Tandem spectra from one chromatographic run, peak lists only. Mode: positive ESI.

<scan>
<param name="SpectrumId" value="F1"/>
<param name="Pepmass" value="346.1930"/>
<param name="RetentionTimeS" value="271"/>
<mz>94.0737 108.0423 126.0544 126.0638 139.1089 144.0682 208.1273 208.1375 226.1439 285.1584 310.1993 323.1947 328.2138 329.2188</mz>
<intensity>9.7 9.7 100.0 13.3 10.6 12.0 26.7 72.0 18.2 10.1 27.0 11.9 94.4 16.7</intensity>
</scan>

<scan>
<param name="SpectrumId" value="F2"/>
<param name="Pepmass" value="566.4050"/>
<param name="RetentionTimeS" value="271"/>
<mz>104.1074 184.0730 184.0853 340.2503 425.2376 435.3215 466.2455 507.2271 548.3070 548.4074 548.4270 549.2297 549.4172 549.4446</mz>
<intensity>47.0 48.6 39.8 13.1 13.3 15.3 29.6 15.1 30.7 39.3 100.0 14.9 37.8 15.6</intensity>
</scan>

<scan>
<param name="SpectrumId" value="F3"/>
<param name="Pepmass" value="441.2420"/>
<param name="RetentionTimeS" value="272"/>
<mz>86.0984 119.0839 155.0325 184.1552 193.0901 197.0929 197.1287 215.0901 215.1035 247.1951 283.0663 325.1379 326.1845 328.2269</mz>
<intensity>79.1 36.6 25.5 35.2 25.5 100.0 56.5 33.3 31.0 29.2 35.2 49.1 25.9 63.0</intensity>
</scan>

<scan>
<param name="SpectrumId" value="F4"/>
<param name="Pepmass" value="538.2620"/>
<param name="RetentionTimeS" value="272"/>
<mz>120.0817 227.0925 231.1838 252.1246 255.1374 326.2622 341.1583 355.2184 375.1350 393.1398 393.6753 464.0611 478.1775 521.0723</mz>
<intensity>76.8 79.7 66.7 63.8 82.6 100.0 81.2 82.6 75.4 66.7 92.8 73.9 85.6 66.7</intensity>
</scan>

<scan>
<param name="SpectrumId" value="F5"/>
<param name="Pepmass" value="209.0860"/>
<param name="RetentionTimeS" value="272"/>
<mz>91.0558 94.0725 105.0692 107.0866 117.0739 119.0932 121.1068 121.1133 132.0652 135.0862 145.1020 163.0801 181.1031 194.0970</mz>
<intensity>61.1 28.0 48.6 42.5 50.9 28.0 36.8 68.6 45.7 29.1 26.3 32.0 44.6 100.0</intensity>
</scan>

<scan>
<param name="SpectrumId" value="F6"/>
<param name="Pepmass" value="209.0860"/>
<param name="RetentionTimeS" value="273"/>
<mz>83.0892 93.0679 103.0510 105.0704 107.0558 117.0725 121.0631 121.0978 121.1075 151.0413 180.0724 180.0829 194.0905 195.1052</mz>
<intensity>30.8 64.6 31.8 32.8 27.9 23.2 62.1 30.8 23.5 28.3 25.2 26.8 38.1 100.0</intensity>
</scan>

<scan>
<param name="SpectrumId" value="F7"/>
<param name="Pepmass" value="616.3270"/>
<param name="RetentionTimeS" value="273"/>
<mz>104.1087 147.0499 184.0773 191.1123 228.1376 241.0560 255.0695 334.1588 362.0665 463.1784 467.7378 518.3382 527.3261 600.2236</mz>
<intensity>63.3 53.6 59.8 65.8 54.9 100.0 62.2 62.2 54.9 63.4 59.8 76.8 78.0 91.4</intensity>
</scan>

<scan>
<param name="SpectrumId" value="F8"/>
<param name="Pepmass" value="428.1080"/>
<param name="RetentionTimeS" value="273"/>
<mz>244.1570 299.0568 313.0752 321.0769 339.0862 340.0915 368.1146 410.1252</mz>
<intensity>3.3 3.6 4.8 4.2 100.0 12.1 7.2 15.1</intensity>
</scan>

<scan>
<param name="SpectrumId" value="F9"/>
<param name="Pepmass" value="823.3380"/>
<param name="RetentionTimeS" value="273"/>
<mz>204.0655 325.1192 357.1460 358.1515 487.1756 496.2126 508.2071 629.2618 630.2623 643.2740 643.2979 661.2874 661.3093 662.2921</mz>
<intensity>10.0 40.3 74.9 8.8 19.8 8.4 15.3 95.8 31.7 16.5 14.8 100.0 25.2 38.9</intensity>
</scan>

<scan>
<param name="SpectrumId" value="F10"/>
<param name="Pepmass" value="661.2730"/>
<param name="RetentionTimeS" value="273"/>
<mz>164.0748 166.0905 182.0838 204.0675 299.1428 325.1216 326.1181 357.1470 464.1773 464.1948 508.2127 629.2601 643.2754 644.2828</mz>
<intensity>19.0 12.0 32.6 56.9 11.8 100.0 21.4 25.3 12.3 12.6 16.4 28.0 15.3 16.4</intensity>
</scan>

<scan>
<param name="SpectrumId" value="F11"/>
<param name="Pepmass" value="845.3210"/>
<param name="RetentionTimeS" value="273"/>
<mz>395.1373 535.1650 541.1869 542.1903 557.2487 647.3152 661.2860 679.7415 697.2862 727.7512 801.2372 813.2963 814.2996 845.3234</mz>
<intensity>2.7 2.6 3.6 3.0 3.1 4.0 3.1 2.9 2.4 3.7 2.7 29.3 3.0 100.0</intensity>
</scan>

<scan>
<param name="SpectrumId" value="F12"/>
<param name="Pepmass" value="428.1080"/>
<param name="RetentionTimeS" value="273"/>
<mz>108.0801 244.1585 299.0527 313.0739 339.0868 340.0896 340.1037 368.1125 410.1248</mz>
<intensity>4.1 4.4 3.6 4.0 100.0 12.6 3.4 7.2 14.4</intensity>
</scan>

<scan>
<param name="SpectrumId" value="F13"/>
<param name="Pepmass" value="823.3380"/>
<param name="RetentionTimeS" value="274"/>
<mz>325.1181 357.1479 487.1744 496.2175 508.2133 585.2625 629.2625 630.2620 630.2825 643.2806 644.2769 661.2879 662.2828 662.3039</mz>
<intensity>32.9 49.8 14.8 9.5 11.1 13.1 55.4 21.8 18.5 19.4 10.9 100.0 16.6 20.4</intensity>
</scan>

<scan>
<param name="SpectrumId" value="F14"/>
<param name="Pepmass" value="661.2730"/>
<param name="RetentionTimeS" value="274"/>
<mz>86.1002 136.0794 182.0831 204.0664 237.1055 325.1173 325.1311 357.1463 496.2845 528.1106 538.1182 629.2687 630.2599 661.2736</mz>
<intensity>13.6 13.8 30.8 79.0 12.4 100.0 65.7 37.5 22.0 19.2 18.2 13.1 35.9 17.7</intensity>
</scan>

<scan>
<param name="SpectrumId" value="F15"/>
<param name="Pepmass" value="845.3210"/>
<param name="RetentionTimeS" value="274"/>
<mz>409.1384 541.1770 541.1946 614.3931 662.9770 701.3709 775.3395 785.2704 786.1685 813.2855 813.3072 814.2964 834.8304 845.3262</mz>
<intensity>5.8 2.7 3.5 3.2 6.1 3.8 2.8 4.8 5.2 5.6 8.6 8.6 3.6 100.0</intensity>
</scan>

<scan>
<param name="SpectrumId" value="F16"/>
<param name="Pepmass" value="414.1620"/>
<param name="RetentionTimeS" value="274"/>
<mz>86.0993 114.0954 199.1389 214.1450 255.1549 255.1663 273.1626 273.1779 274.0267 279.2114 332.2437 335.1218 396.2372 397.1933</mz>
<intensity>27.2 100.0 28.7 20.2 39.3 29.1 21.2 23.1 29.9 19.5 23.9 32.9 20.2 23.4</intensity>
</scan>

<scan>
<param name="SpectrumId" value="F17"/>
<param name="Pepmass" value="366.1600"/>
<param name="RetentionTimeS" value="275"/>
<mz>81.0704 96.0496 105.0323 105.0410 126.0566 144.0670 249.0566 305.0395 305.0516 321.1550 331.2422 348.1744 348.1919 349.1851</mz>
<intensity>26.1 19.5 72.6 23.5 33.2 21.8 19.6 31.7 48.2 25.8 21.1 87.5 100.0 51.7</intensity>
</scan>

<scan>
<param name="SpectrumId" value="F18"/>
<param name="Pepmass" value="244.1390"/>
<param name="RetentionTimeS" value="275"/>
<mz>79.0565 105.0744 115.0527 117.0664 121.0986 130.0683 135.1178 143.0783 144.0854 145.0660 157.0804 162.0920 201.0802 215.0696</mz>
<intensity>15.0 16.9 15.7 14.0 19.7 22.3 12.4 12.4 42.0 35.2 19.3 100.0 30.1 13.4</intensity>
</scan>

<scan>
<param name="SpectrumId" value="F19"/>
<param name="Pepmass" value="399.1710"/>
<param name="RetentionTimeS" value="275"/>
<mz>112.1146 133.1101 170.1208 180.1482 253.1156 258.1047 296.1555 298.0565 300.2321 302.1626 307.2542 341.1545 381.1506 381.1894</mz>
<intensity>29.6 28.8 42.2 32.3 44.4 29.6 28.8 51.6 43.6 36.4 31.9 65.0 45.9 100.0</intensity>
</scan>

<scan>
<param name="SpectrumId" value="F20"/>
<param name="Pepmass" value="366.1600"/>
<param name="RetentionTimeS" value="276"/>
<mz>105.0339 119.0883 126.0566 144.0715 155.1266 170.1154 186.1018 208.1338 226.0452 226.1495 305.0446 348.1747 348.1921 349.1876</mz>
<intensity>100.0 9.6 17.7 13.3 11.7 11.8 10.8 11.8 9.6 9.6 29.0 19.5 27.5 15.7</intensity>
</scan>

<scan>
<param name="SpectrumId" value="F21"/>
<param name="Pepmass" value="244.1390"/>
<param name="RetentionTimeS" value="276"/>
<mz>107.0849 121.1031 127.0487 127.0554 129.0614 129.0709 130.0597 144.0803 145.0640 145.0807 145.0996 159.0918 162.0374 162.0920</mz>
<intensity>18.3 12.8 9.5 10.7 10.2 16.2 16.0 42.6 42.8 18.2 10.9 13.3 9.1 100.0</intensity>
</scan>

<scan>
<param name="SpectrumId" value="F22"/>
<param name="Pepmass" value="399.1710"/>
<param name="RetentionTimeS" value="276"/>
<mz>154.0469 168.1427 170.1147 180.1412 193.0912 253.1169 253.1315 271.1529 293.6908 299.1330 337.0894 341.1623 381.1855 381.2018</mz>
<intensity>26.4 19.5 40.7 20.2 20.0 100.0 22.0 21.0 16.9 22.1 15.8 30.4 25.0 34.8</intensity>
</scan>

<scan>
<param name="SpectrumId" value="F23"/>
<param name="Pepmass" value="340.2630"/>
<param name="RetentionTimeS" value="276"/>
<mz>84.0844 112.1177 166.1610 194.1552 251.2128 252.1973 252.2156 265.2302 266.2126 266.2354 269.2216 322.2871 323.2722 324.2732</mz>
<intensity>8.1 6.9 7.1 22.1 95.2 31.7 8.4 22.8 14.5 6.1 31.4 86.5 100.0 16.7</intensity>
</scan>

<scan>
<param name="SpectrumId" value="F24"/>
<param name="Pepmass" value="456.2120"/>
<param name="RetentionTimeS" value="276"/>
<mz>86.0971 104.1071 104.1154 124.9962 125.0069 135.0842 137.0318 184.0730 185.0777 248.1913 323.1772 397.2678 438.2115 438.2332</mz>
<intensity>5.9 48.6 9.3 4.6 5.1 4.4 4.9 100.0 6.1 9.1 6.8 3.9 4.5 5.6</intensity>
</scan>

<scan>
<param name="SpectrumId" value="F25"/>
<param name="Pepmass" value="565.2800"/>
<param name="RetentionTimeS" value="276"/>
<mz>104.1082 184.0724 199.1195 247.1750 247.1884 429.0787 440.1660 473.1902 505.2408 547.2866 547.3074 548.2928 548.3127 548.4063</mz>
<intensity>29.1 79.6 21.4 59.5 49.5 22.0 23.5 21.1 23.0 100.0 89.4 71.5 73.3 28.8</intensity>
</scan>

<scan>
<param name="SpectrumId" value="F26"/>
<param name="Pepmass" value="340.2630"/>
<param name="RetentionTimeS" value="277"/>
<mz>72.0817 84.0801 112.1125 194.1537 251.2125 252.1965 252.2185 265.2272 266.2099 269.2235 322.2861 323.2706 323.2873 324.2660</mz>
<intensity>11.9 6.7 19.7 17.7 85.5 28.2 12.2 27.4 6.2 34.3 100.0 90.4 20.9 7.2</intensity>
</scan>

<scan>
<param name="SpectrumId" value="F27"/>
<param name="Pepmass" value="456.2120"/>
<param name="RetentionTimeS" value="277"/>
<mz>86.0977 104.1072 181.0345 184.0746 438.2227</mz>
<intensity>3.7 43.4 3.0 100.0 5.2</intensity>
</scan>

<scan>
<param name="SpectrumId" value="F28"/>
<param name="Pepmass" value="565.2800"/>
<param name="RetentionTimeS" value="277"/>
<mz>104.1085 120.0855 184.0728 247.1815 247.1912 269.1006 382.2469 417.6757 460.0887 488.1058 536.2525 547.2831 548.2983 548.3171</mz>
<intensity>73.5 25.5 96.2 52.5 28.8 52.4 29.6 30.7 26.2 27.2 39.6 100.0 68.6 40.0</intensity>
</scan>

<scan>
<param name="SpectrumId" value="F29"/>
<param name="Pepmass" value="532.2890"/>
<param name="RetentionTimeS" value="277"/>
<mz>108.0452 108.0746 108.0864 113.0648 142.0892 190.1253 191.1226 208.1295 478.2834 496.2934 497.3160 514.3002 515.3066 515.3307</mz>
<intensity>5.2 7.4 9.8 6.6 5.5 28.0 5.5 16.1 20.2 64.4 6.5 100.0 29.5 7.7</intensity>
</scan>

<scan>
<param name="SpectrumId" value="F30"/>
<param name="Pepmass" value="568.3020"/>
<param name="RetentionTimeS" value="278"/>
<mz>104.1053 136.0804 179.0833 183.1489 184.0757 228.1246 341.0341 341.2171 368.1704 449.3120 539.8060 550.3134 551.3057 551.3278</mz>
<intensity>36.2 15.1 10.9 12.1 92.3 14.2 19.6 12.5 13.0 9.5 9.6 100.0 12.4 61.2</intensity>
</scan>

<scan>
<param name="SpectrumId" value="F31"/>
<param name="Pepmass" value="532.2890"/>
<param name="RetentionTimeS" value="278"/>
<mz>108.0834 190.1230 191.1260 208.1356 243.0362 244.1472 279.1766 478.2865 496.2959 497.2054 497.2982 514.2994 515.2963 515.3197</mz>
<intensity>23.4 32.8 5.2 7.3 4.2 4.3 5.7 15.1 65.4 5.6 18.4 100.0 18.6 15.8</intensity>
</scan>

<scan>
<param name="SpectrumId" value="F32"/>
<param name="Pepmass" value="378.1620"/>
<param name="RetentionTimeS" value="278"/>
<mz>120.0793 136.1152 139.0751 166.0597 168.0583 231.0757 235.1341 242.1758 258.2016 265.1080 279.1498 293.0982 361.2177 361.2541</mz>
<intensity>26.9 13.2 17.1 14.0 17.4 12.9 14.0 14.0 29.5 100.0 25.6 13.2 17.4 23.4</intensity>
</scan>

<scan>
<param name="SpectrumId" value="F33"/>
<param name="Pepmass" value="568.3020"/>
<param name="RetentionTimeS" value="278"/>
<mz>104.1070 184.0761 189.0408 210.1399 284.2043 312.1724 315.0527 383.2731 454.3051 510.1402 532.3158 550.3006 550.3234 551.3231</mz>
<intensity>40.8 87.3 17.2 17.2 13.1 12.6 14.0 14.0 17.2 11.9 12.8 54.2 100.0 27.1</intensity>
</scan>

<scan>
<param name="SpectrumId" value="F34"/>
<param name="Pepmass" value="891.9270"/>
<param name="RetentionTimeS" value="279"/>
<mz>169.0978 240.1367 270.1499 288.1557 289.1641 359.2078 555.3128 557.2098 713.3334 727.8236 773.7444 832.8868 861.6759 874.3331</mz>
<intensity>35.1 11.8 20.8 100.0 23.1 18.3 33.5 14.2 14.2 11.8 12.4 13.7 14.6 11.9</intensity>
</scan>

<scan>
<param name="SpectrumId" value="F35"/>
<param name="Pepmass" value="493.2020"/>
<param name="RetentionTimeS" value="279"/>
<mz>86.1036 193.1266 209.0227 277.0868 301.0076 322.1949 351.2022 390.1641 391.2129 432.2529 435.2184 435.2357 449.2264 466.2572</mz>
<intensity>27.9 21.6 21.1 22.5 35.3 28.9 32.8 30.9 23.5 24.5 100.0 40.1 21.6 32.8</intensity>
</scan>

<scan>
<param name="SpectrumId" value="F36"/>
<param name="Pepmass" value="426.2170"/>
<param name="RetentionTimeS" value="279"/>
<mz>101.0503 133.0652 145.0233 145.0314 154.1606 161.0602 172.1291 282.1407 348.0956 351.2050 354.6920 408.2325 408.2746 426.2213</mz>
<intensity>38.3 43.6 50.7 50.3 65.5 41.0 45.5 41.5 39.0 61.5 40.3 61.4 46.9 100.0</intensity>
</scan>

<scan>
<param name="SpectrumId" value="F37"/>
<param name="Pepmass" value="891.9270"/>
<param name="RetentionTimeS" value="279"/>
<mz>169.0966 268.1762 288.1582 359.1906 359.2050 550.2112 555.3232 710.2146 763.7410 844.2455 861.9039 875.0701 884.9024 891.9181</mz>
<intensity>19.4 13.0 100.0 8.9 7.2 9.9 10.0 16.1 19.1 8.4 8.3 10.3 12.8 10.1</intensity>
</scan>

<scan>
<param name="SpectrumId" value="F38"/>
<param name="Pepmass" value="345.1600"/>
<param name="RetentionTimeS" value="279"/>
<mz>81.0726 150.0558 151.0367 161.1373 171.0918 171.1025 172.0965 187.1299 303.1342 303.1506 309.1991 310.1981 327.2083 328.2108</mz>
<intensity>5.5 21.6 5.7 5.6 48.4 13.7 8.4 6.5 12.9 33.9 37.1 8.2 100.0 25.9</intensity>
</scan>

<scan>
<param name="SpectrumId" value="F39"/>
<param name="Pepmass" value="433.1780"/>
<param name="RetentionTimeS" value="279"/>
<mz>120.0829 164.1556 166.0844 190.1042 241.1129 244.1173 274.1294 282.0651 351.1548 415.1734 415.2261 416.2197 416.2885 418.1729</mz>
<intensity>100.0 43.6 55.6 63.7 45.2 49.2 76.6 93.6 44.0 75.8 50.8 42.7 53.8 55.6</intensity>
</scan>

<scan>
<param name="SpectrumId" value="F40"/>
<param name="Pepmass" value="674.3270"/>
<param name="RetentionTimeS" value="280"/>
<mz>245.1162 282.1551 284.1595 318.1842 396.1485 397.1375 397.1588 408.1200 418.1723 495.7727 512.3303 545.2828 627.1334 643.2570</mz>
<intensity>8.6 6.2 5.9 10.7 100.0 8.3 15.6 7.7 6.1 6.0 6.8 6.5 5.7 5.9</intensity>
</scan>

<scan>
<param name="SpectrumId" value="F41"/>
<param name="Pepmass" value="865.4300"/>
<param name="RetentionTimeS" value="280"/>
<mz>271.0738 523.1871 562.2974 572.2148 634.3068 655.9831 734.3579 734.3788 737.0292 743.7886 803.4341 847.3824 848.2974 865.4288</mz>
<intensity>11.0 21.5 10.8 11.4 9.3 11.2 12.8 9.5 19.6 15.6 17.3 11.6 13.1 100.0</intensity>
</scan>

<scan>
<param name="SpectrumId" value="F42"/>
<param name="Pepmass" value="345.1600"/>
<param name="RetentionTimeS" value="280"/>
<mz>171.0915 177.1346 185.1413 191.0054 228.1155 249.0478 303.1458 304.1346 304.1557 309.1987 310.1971 327.2091 328.1822 328.2059</mz>
<intensity>18.5 5.9 6.9 8.4 6.0 6.8 15.2 4.8 8.8 54.0 10.3 100.0 4.9 17.2</intensity>
</scan>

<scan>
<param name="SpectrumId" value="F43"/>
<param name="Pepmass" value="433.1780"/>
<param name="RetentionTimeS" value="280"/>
<mz>157.0650 162.0252 177.1344 184.1031 211.1144 269.0492 283.1160 320.2470 341.1885 342.1813 344.2455 370.1630 375.2097 415.2576</mz>
<intensity>47.0 58.9 48.6 65.3 43.0 39.8 39.0 46.2 100.0 40.6 46.2 47.0 82.8 69.3</intensity>
</scan>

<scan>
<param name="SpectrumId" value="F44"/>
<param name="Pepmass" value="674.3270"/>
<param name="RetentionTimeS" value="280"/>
<mz>207.0710 217.1405 245.1123 273.1609 318.1834 396.1421 397.1722 397.2441 452.1314 582.2085 635.8091 656.2521 657.2375 658.3705</mz>
<intensity>8.2 11.0 15.2 8.4 13.5 100.0 9.8 13.1 9.1 8.2 10.9 9.8 9.2 9.5</intensity>
</scan>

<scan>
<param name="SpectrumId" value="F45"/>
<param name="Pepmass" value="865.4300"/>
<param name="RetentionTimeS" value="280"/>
<mz>85.0443 262.1368 358.1664 365.0508 521.1389 524.2043 548.2308 576.7667 638.3131 716.3453 735.3376 746.2684 807.7676 865.4252</mz>
<intensity>10.0 10.2 11.3 11.1 11.5 9.8 11.1 13.7 11.9 10.1 14.5 9.3 9.3 100.0</intensity>
</scan>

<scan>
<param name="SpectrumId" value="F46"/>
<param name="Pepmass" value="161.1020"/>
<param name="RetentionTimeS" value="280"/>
<mz>77.0399 79.0560 89.0402 90.0455 91.0549 103.0557 105.0707 117.0691 117.0750 118.0425 119.0845 119.0904 131.0859 133.1030</mz>
<intensity>39.4 25.3 16.5 12.5 100.0 30.5 65.7 40.4 17.0 37.5 34.0 14.8 16.5 18.7</intensity>
</scan>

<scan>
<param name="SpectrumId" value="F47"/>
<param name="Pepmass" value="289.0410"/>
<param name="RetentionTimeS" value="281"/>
<mz>123.0394 123.0458 127.0403 135.0423 151.0403 153.0202 163.0421 179.0318 179.0424 203.0345 215.0665 271.0616 271.0696 272.0697</mz>
<intensity>29.0 53.6 16.8 17.1 54.6 34.2 22.3 36.9 20.9 13.2 14.7 100.0 34.4 15.3</intensity>
</scan>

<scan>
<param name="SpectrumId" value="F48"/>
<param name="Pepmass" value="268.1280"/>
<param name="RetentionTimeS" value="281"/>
<mz>107.0497 113.0618 115.0529 123.0800 139.0556 141.0762 147.0452 180.0979 180.1052 181.1081 223.0781 251.0623 253.0491 253.0629</mz>
<intensity>7.3 7.0 6.9 16.1 8.1 9.4 12.7 14.8 12.8 11.3 16.1 8.7 100.0 21.5</intensity>
</scan>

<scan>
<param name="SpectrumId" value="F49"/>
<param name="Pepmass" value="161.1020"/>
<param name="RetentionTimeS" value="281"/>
<mz>77.0393 79.0558 89.0378 90.0465 91.0503 91.0553 91.0603 103.0549 105.0710 117.0707 118.0401 119.0854 131.0861 133.1038</mz>
<intensity>64.1 23.6 29.6 43.9 34.8 86.0 25.7 47.9 100.0 52.5 65.2 46.4 25.3 23.9</intensity>
</scan>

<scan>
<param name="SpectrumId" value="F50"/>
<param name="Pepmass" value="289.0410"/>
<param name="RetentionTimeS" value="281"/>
<mz>107.0497 123.0450 127.0378 135.0434 139.0358 151.0386 151.0466 163.0442 179.0344 201.0540 215.0701 215.0779 271.0639 272.0653</mz>
<intensity>18.2 100.0 12.2 22.7 11.4 23.2 24.7 16.9 57.9 13.5 19.3 14.5 94.1 34.8</intensity>
</scan>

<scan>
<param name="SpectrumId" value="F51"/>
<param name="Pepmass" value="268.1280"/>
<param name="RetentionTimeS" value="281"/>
<mz>121.0309 147.0445 180.1015 180.1153 212.0688 213.0574 223.0536 223.0754 227.0555 240.0717 253.0517 253.0657 254.0570 254.0658</mz>
<intensity>14.0 29.1 16.3 10.8 11.4 10.9 9.7 7.2 5.4 16.3 100.0 15.6 8.9 7.5</intensity>
</scan>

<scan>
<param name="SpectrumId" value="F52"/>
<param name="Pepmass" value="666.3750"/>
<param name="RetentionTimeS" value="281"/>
<mz>103.0373 103.0428 131.0717 133.0893 147.0652 173.1205 177.1086 191.0920 235.1234 388.1759 471.1600 592.3860 649.3589 666.3849</mz>
<intensity>44.0 100.0 23.9 94.5 26.2 22.8 23.6 42.9 37.7 23.3 25.3 22.8 42.3 33.6</intensity>
</scan>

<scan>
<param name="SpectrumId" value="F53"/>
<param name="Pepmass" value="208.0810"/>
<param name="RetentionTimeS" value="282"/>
<mz>84.9581 84.9657 152.0631 153.0760 165.0745 166.0758 180.0897 191.0713 192.0819 192.0888 193.0239 193.0885 194.0933 206.0984</mz>
<intensity>19.2 10.3 7.4 5.5 9.0 5.8 5.8 5.3 17.3 5.7 21.2 100.0 9.1 15.2</intensity>
</scan>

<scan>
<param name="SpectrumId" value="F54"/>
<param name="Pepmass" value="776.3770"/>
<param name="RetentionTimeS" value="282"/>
<mz>204.0749 392.1319 392.1620 392.2284 438.2391 439.2458 440.2598 606.2548 717.3778 733.7000 744.3651 745.3641 759.3396 776.3883</mz>
<intensity>3.4 7.8 3.2 3.8 11.4 2.8 3.2 1.7 1.9 1.7 18.5 3.2 2.3 100.0</intensity>
</scan>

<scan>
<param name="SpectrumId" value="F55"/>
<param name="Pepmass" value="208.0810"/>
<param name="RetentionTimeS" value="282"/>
<mz>84.9591 150.0305 152.0698 153.0648 165.0718 191.0783 192.0820 193.0198 193.0905 194.0947 194.1049</mz>
<intensity>24.0 3.1 4.4 3.3 4.5 3.8 13.9 7.1 100.0 11.5 4.2</intensity>
</scan>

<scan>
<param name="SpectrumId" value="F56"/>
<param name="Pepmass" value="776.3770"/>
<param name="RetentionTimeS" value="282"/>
<mz>238.1619 392.1298 392.2052 438.2321 439.2502 440.2523 497.1105 675.2964 744.3565 744.3882 745.3688 746.3325 758.3930 776.3878</mz>
<intensity>1.9 4.3 2.9 3.3 1.9 3.8 2.7 2.0 13.5 3.7 4.9 1.7 1.9 100.0</intensity>
</scan>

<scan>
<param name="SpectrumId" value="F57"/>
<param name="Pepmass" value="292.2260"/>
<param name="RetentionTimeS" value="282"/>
<mz>91.0540 105.0677 107.0858 119.0873 123.0859 133.0987 135.1203 136.1214 137.1068 152.1445 152.1519 175.1500 188.1245 237.2077</mz>
<intensity>27.1 13.1 19.1 35.9 17.0 18.5 69.7 13.8 18.3 100.0 37.0 28.5 12.9 17.9</intensity>
</scan>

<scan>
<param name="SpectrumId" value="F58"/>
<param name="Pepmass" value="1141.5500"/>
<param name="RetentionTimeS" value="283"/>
<mz>228.1423 306.1558 327.2010 327.2193 592.1584 1032.7773 1033.1252 1033.1560 1033.4786 1033.7957 1045.4163 1135.1808 1135.8486 1136.2189</mz>
<intensity>42.3 40.9 87.7 51.2 43.1 33.3 35.0 55.2 100.0 38.0 65.0 32.9 59.1 94.9</intensity>
</scan>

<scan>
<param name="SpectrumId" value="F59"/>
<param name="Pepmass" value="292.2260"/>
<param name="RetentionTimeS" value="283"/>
<mz>81.0696 109.1024 110.0633 119.0846 121.1007 137.0898 138.1045 142.0846 152.1435 152.1537 192.1752 193.0166 210.1853 236.2122</mz>
<intensity>26.1 56.6 30.8 35.2 27.1 27.1 45.4 31.5 100.0 29.5 24.7 35.9 33.9 34.5</intensity>
</scan>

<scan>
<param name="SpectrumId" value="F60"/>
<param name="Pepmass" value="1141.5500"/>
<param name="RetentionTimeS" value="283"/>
<mz>127.0468 228.1402 445.2054 586.1669 931.8490 981.1568 1007.4406 1032.7865 1033.1609 1033.4457 1063.8107 1065.4946 1097.8553 1123.5426</mz>
<intensity>64.5 100.0 49.0 63.5 88.5 43.3 54.8 59.6 45.2 61.6 99.9 73.1 45.2 57.7</intensity>
</scan>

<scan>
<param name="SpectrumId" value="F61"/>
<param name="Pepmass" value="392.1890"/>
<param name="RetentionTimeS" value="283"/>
<mz>107.1090 115.0952 120.0801 120.0862 133.0998 166.0958 190.0551 214.1300 233.1666 247.0744 272.1305 285.1292 295.1637 337.1203</mz>
<intensity>18.3 22.7 100.0 94.0 21.9 20.3 19.1 23.9 31.3 33.0 20.0 24.3 49.2 29.8</intensity>
</scan>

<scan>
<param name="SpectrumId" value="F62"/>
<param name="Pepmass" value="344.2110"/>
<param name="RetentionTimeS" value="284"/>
<mz>111.0835 121.0981 138.1259 166.1261 167.1074 180.1388 184.1344 184.1418 185.1359 185.1451 199.0066 202.1390 262.1363 308.2217</mz>
<intensity>9.9 10.9 8.5 54.6 11.4 9.0 100.0 28.1 10.5 8.6 8.7 9.0 9.0 16.7</intensity>
</scan>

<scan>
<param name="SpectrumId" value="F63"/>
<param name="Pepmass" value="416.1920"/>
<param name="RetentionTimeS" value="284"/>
<mz>91.0580 107.0903 120.0409 125.0477 170.0908 191.0688 227.1202 245.1292 245.1380 354.2178 355.2212 398.2106 398.2526 399.1006</mz>
<intensity>4.3 4.0 6.5 4.6 5.8 13.1 5.5 5.6 6.7 100.0 18.5 16.4 14.5 4.3</intensity>
</scan>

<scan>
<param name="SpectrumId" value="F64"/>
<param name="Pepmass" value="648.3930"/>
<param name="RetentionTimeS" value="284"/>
<mz>120.0851 154.0714 179.0891 233.1680 273.1618 301.0735 351.1875 484.1987 500.6753 511.6804 603.2886 610.8306 621.3856 648.3971</mz>
<intensity>16.9 11.8 13.1 24.6 13.3 15.2 18.8 19.9 15.9 12.0 12.5 25.3 13.1 100.0</intensity>
</scan>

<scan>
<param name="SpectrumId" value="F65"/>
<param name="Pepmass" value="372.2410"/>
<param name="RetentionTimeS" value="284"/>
<mz>126.0559 126.0976 129.0709 145.1060 161.0952 162.1297 180.1399 198.1504 199.1610 207.0168 209.0926 266.0956 272.1881 313.1144</mz>
<intensity>13.9 8.4 7.3 7.8 9.0 9.1 100.0 70.5 9.7 7.3 9.6 8.6 25.4 10.6</intensity>
</scan>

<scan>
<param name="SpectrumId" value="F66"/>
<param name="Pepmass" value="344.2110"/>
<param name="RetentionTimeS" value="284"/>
<mz>81.0708 96.0530 109.1026 121.0946 126.0933 166.1245 184.1348 198.1269 198.1438 210.1823 226.1412 226.1576 253.2544 303.1752</mz>
<intensity>12.4 6.0 7.2 7.3 5.7 40.7 100.0 6.0 7.7 6.2 5.9 8.1 10.4 6.3</intensity>
</scan>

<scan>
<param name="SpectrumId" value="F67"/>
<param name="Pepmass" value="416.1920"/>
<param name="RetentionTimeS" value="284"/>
<mz>91.0539 107.0916 109.0999 120.0529 163.0749 191.0692 220.1140 245.1325 280.1573 354.2173 355.2231 398.2132</mz>
<intensity>8.3 3.8 3.2 4.2 4.0 16.3 3.2 7.7 3.0 100.0 10.3 13.1</intensity>
</scan>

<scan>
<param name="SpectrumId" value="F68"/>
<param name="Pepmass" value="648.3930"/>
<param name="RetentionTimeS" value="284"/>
<mz>103.0435 123.0899 213.1225 218.1320 269.1111 302.1403 339.1122 367.1286 391.0625 505.1216 553.1233 570.3177 631.2227 648.3860</mz>
<intensity>25.3 27.4 20.2 23.6 30.0 29.2 30.4 29.6 23.2 28.3 27.0 29.2 26.9 100.0</intensity>
</scan>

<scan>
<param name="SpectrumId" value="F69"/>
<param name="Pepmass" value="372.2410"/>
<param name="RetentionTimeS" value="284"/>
<mz>93.0766 117.0684 163.0817 172.0872 180.1329 180.1431 181.1463 198.1488 217.0627 257.0872 272.1822 280.2264 291.1480 316.0542</mz>
<intensity>12.7 13.2 16.0 18.9 18.4 57.0 34.0 100.0 11.4 12.5 29.0 15.6 23.5 11.9</intensity>
</scan>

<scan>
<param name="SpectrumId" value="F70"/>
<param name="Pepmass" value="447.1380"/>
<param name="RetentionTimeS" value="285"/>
<mz>104.1094 114.0976 285.1003 285.1131 303.1111 303.1256 324.1754 385.1649 386.1595 386.1729 386.1906 388.0951 415.2083 429.1578</mz>
<intensity>6.5 6.3 6.9 18.9 7.4 8.3 6.7 100.0 10.6 10.4 5.9 5.9 6.5 7.9</intensity>
</scan>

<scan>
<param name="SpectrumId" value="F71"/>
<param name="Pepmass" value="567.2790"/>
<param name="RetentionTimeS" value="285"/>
<mz>86.1012 104.1074 104.1136 184.0753 187.1060 309.1087 365.0428 385.1863 509.8996 515.2195 523.1836 532.3109 547.7509 550.3114</mz>
<intensity>12.3 34.1 19.5 59.4 11.5 22.3 12.3 11.5 13.7 12.5 11.9 34.8 22.5 100.0</intensity>
</scan>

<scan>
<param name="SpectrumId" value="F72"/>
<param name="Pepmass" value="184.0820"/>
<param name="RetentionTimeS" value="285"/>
<mz>115.0588 127.0610 128.0622 129.0675 129.0762 141.0718 143.0800 154.0607 154.0711 157.0665 168.0835 169.0870 169.0966 182.0984</mz>
<intensity>22.4 15.0 66.4 18.6 36.9 15.3 13.8 12.5 17.1 10.5 100.0 48.2 33.4 39.7</intensity>
</scan>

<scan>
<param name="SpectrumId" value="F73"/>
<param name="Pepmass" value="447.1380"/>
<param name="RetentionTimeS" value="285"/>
<mz>135.0805 198.1333 249.1207 268.1454 285.1127 303.1224 366.1989 367.1528 367.1694 385.1631 386.1667 387.1379 429.1498 431.1804</mz>
<intensity>6.6 7.2 6.6 6.0 12.9 11.8 6.0 17.9 6.8 100.0 17.6 16.7 10.5 7.9</intensity>
</scan>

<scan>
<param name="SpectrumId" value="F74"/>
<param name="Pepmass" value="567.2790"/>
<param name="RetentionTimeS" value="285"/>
<mz>104.1049 104.1147 124.0929 136.0835 140.0979 184.0731 283.0853 363.2802 389.2513 491.1348 506.3017 507.2356 550.3109 551.3372</mz>
<intensity>30.9 15.0 16.8 13.9 13.9 54.8 15.8 21.1 14.7 14.1 15.3 23.9 100.0 18.5</intensity>
</scan>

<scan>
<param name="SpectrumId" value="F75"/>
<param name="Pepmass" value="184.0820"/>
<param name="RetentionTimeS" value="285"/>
<mz>115.0598 127.0525 128.0634 140.0495 141.0696 143.0761 144.0903 156.0798 157.0905 167.0668 168.0825 169.0837 169.0948 182.0964</mz>
<intensity>24.0 12.5 40.2 11.1 17.3 16.8 14.0 11.1 9.8 13.8 100.0 40.8 20.1 32.6</intensity>
</scan>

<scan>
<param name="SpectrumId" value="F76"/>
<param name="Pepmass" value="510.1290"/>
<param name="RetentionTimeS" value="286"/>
<mz>110.0710 110.0803 149.0261 207.0627 207.0755 240.0810 286.0864 297.0403 355.0805 446.1283 446.1461 464.1476 465.1503 494.1809</mz>
<intensity>45.3 10.0 12.8 13.5 9.6 13.1 22.6 10.9 18.2 25.1 10.2 100.0 44.5 9.1</intensity>
</scan>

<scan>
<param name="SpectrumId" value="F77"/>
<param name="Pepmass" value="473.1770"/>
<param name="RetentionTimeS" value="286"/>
<mz>135.0767 139.0849 147.0844 147.1294 201.1334 270.0612 278.1041 311.1663 335.1735 360.1625 374.0950 427.2415 428.2270 456.2435</mz>
<intensity>67.4 61.6 57.0 60.5 81.4 58.1 100.0 57.0 57.0 54.6 76.8 60.5 60.5 82.5</intensity>
</scan>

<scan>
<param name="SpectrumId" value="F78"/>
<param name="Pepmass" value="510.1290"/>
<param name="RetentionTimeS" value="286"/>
<mz>110.0713 149.0222 207.0648 240.0780 298.1250 344.1237 355.0805 421.2437 428.1307 446.1325 464.1418 464.1666 465.1556 494.1872</mz>
<intensity>66.2 11.4 25.8 13.1 13.4 11.4 11.2 12.9 10.8 40.7 100.0 18.1 17.0 18.2</intensity>
</scan>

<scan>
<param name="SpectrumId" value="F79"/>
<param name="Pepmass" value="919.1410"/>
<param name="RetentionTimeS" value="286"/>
<mz>295.1748 464.1966 633.1469 730.1282 795.8434 812.3597 857.9288 888.3902 890.1066 891.8597 893.6841 901.5220 909.9349 919.1398</mz>
<intensity>2.0 2.0 6.1 3.0 2.6 1.9 2.0 4.8 3.0 2.1 1.9 2.7 2.1 100.0</intensity>
</scan>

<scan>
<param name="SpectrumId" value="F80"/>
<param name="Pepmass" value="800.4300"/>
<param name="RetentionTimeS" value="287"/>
<mz>199.1859 231.0923 231.1027 232.1019 290.1819 325.1030 342.1441 351.0846 680.1466 687.3563 687.8679 688.3516 740.3976 757.7107</mz>
<intensity>18.9 23.6 58.7 15.6 20.4 16.2 20.4 17.4 15.3 100.0 50.0 28.4 23.7 18.0</intensity>
</scan>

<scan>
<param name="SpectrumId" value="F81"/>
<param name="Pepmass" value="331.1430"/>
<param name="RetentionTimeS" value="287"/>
<mz>122.0697 123.0448 143.0508 145.1108 147.1156 160.1213 216.0814 242.1504 259.1562 272.1241 273.1620 273.1721 273.1809 286.2174</mz>
<intensity>43.0 33.2 33.7 38.5 38.3 31.7 31.1 36.4 31.7 43.6 100.0 86.5 62.1 55.4</intensity>
</scan>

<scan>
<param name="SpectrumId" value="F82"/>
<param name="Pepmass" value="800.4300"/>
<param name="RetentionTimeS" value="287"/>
<mz>231.1013 391.1215 587.8338 609.3973 637.4007 640.9437 687.3280 687.3527 687.8430 687.8575 710.2562 711.1877 764.3646 792.8010</mz>
<intensity>78.7 21.8 23.6 26.8 24.1 47.2 28.6 100.0 48.7 25.0 31.3 33.6 46.3 25.9</intensity>
</scan>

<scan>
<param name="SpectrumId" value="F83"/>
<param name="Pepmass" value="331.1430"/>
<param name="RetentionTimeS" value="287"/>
<mz>79.0530 84.0439 172.1016 173.0766 177.0082 220.1431 225.0569 232.1368 250.1392 261.0830 271.1219 273.1683 274.1743 313.0392</mz>
<intensity>44.1 44.1 46.9 81.4 44.1 41.2 46.0 49.8 57.4 62.2 59.4 100.0 64.2 75.7</intensity>
</scan>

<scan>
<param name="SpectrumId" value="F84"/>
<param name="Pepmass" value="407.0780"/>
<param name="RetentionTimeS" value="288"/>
<mz>72.0907 113.1213 175.0776 228.0987 236.1733 241.1384 271.0641 298.1750 308.1947 316.1035 345.1238 345.1730 379.0172 390.0695</mz>
<intensity>24.6 32.2 37.8 26.0 33.6 27.0 100.0 27.4 34.1 36.4 37.9 40.6 32.2 45.9</intensity>
</scan>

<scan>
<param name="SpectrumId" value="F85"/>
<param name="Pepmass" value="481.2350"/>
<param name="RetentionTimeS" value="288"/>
<mz>110.0757 120.0844 165.1311 175.1469 338.1379 368.1745 368.1898 369.1753 369.1956 419.2101 463.2401 464.2444 464.3199 464.3384</mz>
<intensity>29.4 32.6 35.3 33.7 30.6 100.0 40.7 28.8 47.3 41.3 29.2 31.0 34.8 31.5</intensity>
</scan>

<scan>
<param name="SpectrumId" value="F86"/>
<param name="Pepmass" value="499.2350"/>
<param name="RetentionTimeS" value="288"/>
<mz>110.0791 125.0989 136.0788 236.1054 269.1103 293.2363 329.2330 425.2404 450.2088 459.1803 465.1340 482.2256 482.2826 499.2345</mz>
<intensity>44.8 32.9 49.0 56.7 100.0 47.6 37.9 34.3 34.3 50.5 36.4 39.8 68.5 98.5</intensity>
</scan>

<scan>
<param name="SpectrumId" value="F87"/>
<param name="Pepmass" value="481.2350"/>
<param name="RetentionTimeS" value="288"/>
<mz>232.1020 271.1517 324.1506 348.2293 367.1223 368.1662 368.1930 382.1814 390.1652 403.2599 420.2324 450.1970 450.2178 463.2175</mz>
<intensity>26.3 29.8 24.1 24.0 25.2 37.1 100.0 37.3 23.7 28.5 28.1 38.5 87.4 43.4</intensity>
</scan>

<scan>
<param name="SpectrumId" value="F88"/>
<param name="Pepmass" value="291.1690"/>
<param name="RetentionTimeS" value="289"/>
<mz>79.0567 105.0681 105.0754 107.0538 119.0879 131.0880 133.1023 147.1185 149.1052 149.1260 152.1455 175.1504 231.1879 232.1868</mz>
<intensity>11.3 12.3 11.6 12.1 24.8 16.8 17.6 13.9 23.0 12.7 22.6 12.0 100.0 16.2</intensity>
</scan>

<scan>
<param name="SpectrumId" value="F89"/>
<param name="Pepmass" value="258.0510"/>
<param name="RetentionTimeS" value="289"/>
<mz>119.0559 120.0548 135.1239 137.0184 137.0245 138.0274 143.0808 147.0570 148.0442 154.0743 171.0804 201.0864 240.0721 243.0723</mz>
<intensity>10.7 11.6 11.6 40.5 100.0 51.5 9.9 15.5 17.4 10.1 10.8 11.2 22.1 11.6</intensity>
</scan>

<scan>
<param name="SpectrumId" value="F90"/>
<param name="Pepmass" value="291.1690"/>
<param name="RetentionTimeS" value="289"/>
<mz>109.1032 119.0863 120.0868 124.1122 129.0747 131.0862 149.0986 149.1093 150.1319 152.1451 157.1046 231.1865 232.1925 250.1449</mz>
<intensity>12.6 28.3 15.3 25.9 28.9 18.5 13.5 44.4 15.1 32.9 14.6 100.0 19.1 18.8</intensity>
</scan>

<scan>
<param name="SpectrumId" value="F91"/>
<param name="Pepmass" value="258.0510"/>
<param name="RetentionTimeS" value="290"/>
<mz>92.0595 110.0314 117.0367 120.0591 137.0200 137.0265 138.0279 139.0258 147.0430 148.0466 151.0431 154.0690 170.0740 202.0925</mz>
<intensity>14.8 18.2 14.2 18.2 28.6 58.4 100.0 21.1 31.5 31.2 13.3 15.3 20.0 16.6</intensity>
</scan>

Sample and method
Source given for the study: cover crops
Preparation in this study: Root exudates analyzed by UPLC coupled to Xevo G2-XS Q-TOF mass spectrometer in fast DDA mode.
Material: root exudate
Project: CoverCrop RootExudates LCMS/MS DDA
Keywords: cover crops
Accession: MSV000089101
